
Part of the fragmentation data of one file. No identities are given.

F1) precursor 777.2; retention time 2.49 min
ms2 <- data.frame(Mz = c(343.0, 388.1, 389.1, 433.1),
  intensity = c(18.21, 100.00, 21.30, 60.50))

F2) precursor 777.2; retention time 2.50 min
ms2 <- data.frame(Mz = c(75.6, 221.2, 221.2, 241.1, 343.0, 343.1, 388.1, 389.1),
  intensity = c(3.01, 3.54, 4.20, 3.60, 100.00, 3.66, 48.12, 12.63))

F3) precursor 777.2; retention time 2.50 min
ms2 <- data.frame(Mz = c(67.0, 86.2, 92.2, 103.3, 104.7, 112.7, 135.7, 143.6, 155.3, 195.0, 221.2, 242.0, 254.0, 270.0, 271.0, 287.1, 298.0, 315.1, 343.0, 392.3, 661.7),
  intensity = c(9.79, 10.54, 14.27, 10.71, 10.31, 12.44, 10.81, 11.04, 11.29, 12.92, 15.52, 88.04, 13.27, 100.00, 16.63, 15.41, 45.83, 15.91, 93.26, 11.65, 12.99))

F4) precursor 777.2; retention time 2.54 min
ms2 <- data.frame(Mz = c(97.7, 117.1, 178.3, 212.6, 221.2, 343.0, 388.1),
  intensity = c(18.53, 19.03, 19.15, 22.44, 24.40, 100.00, 91.16))

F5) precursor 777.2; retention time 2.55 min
ms2 <- data.frame(Mz = c(60.5, 88.2, 88.7, 120.3, 200.5, 213.7, 254.0, 270.0, 337.1, 356.4, 389.3, 405.1, 497.6),
  intensity = c(81.20, 86.23, 77.78, 84.91, 78.56, 71.68, 80.32, 98.49, 78.71, 75.39, 73.29, 85.64, 100.00))

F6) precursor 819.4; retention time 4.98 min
ms2 <- data.frame(Mz = c(191.1, 206.1),
  intensity = c(97.51, 100.00))

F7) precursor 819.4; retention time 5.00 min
ms2 <- data.frame(Mz = c(71.8, 71.9, 77.0, 110.9, 156.0, 173.1, 261.8, 377.0, 563.5, 589.5, 722.5, 736.8),
  intensity = c(68.41, 73.29, 68.95, 68.51, 82.62, 73.83, 76.46, 100.00, 88.13, 82.52, 89.70, 94.82))

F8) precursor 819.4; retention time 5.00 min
ms2 <- data.frame(Mz = c(60.1, 63.2, 63.3, 129.1, 156.0, 221.2, 282.6),
  intensity = c(85.21, 72.51, 76.12, 90.92, 100.00, 92.04, 76.61))

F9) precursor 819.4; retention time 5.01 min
ms2 <- data.frame(Mz = c(75.0, 79.7, 114.3, 211.3, 221.5, 373.5, 650.4, 724.4),
  intensity = c(80.13, 83.89, 75.20, 93.16, 85.64, 79.64, 86.28, 100.00))

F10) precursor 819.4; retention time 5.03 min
ms2 <- data.frame(Mz = c(71.2, 79.2, 89.8, 90.2, 160.6, 183.1, 512.3, 720.6),
  intensity = c(64.89, 78.66, 79.98, 73.34, 73.58, 73.93, 82.57, 100.00))

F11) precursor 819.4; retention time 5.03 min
ms2 <- data.frame(Mz = c(140.7, 155.7, 165.0, 167.1, 304.3, 329.8, 480.9, 511.1),
  intensity = c(57.08, 57.28, 53.61, 55.37, 100.00, 50.54, 58.69, 55.42))

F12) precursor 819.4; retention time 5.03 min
ms2 <- data.frame(Mz = c(135.4, 184.0, 220.6, 225.1, 235.5, 286.1, 353.8, 536.6, 627.2),
  intensity = c(76.46, 73.83, 82.96, 89.94, 76.12, 100.00, 78.27, 79.35, 73.83))
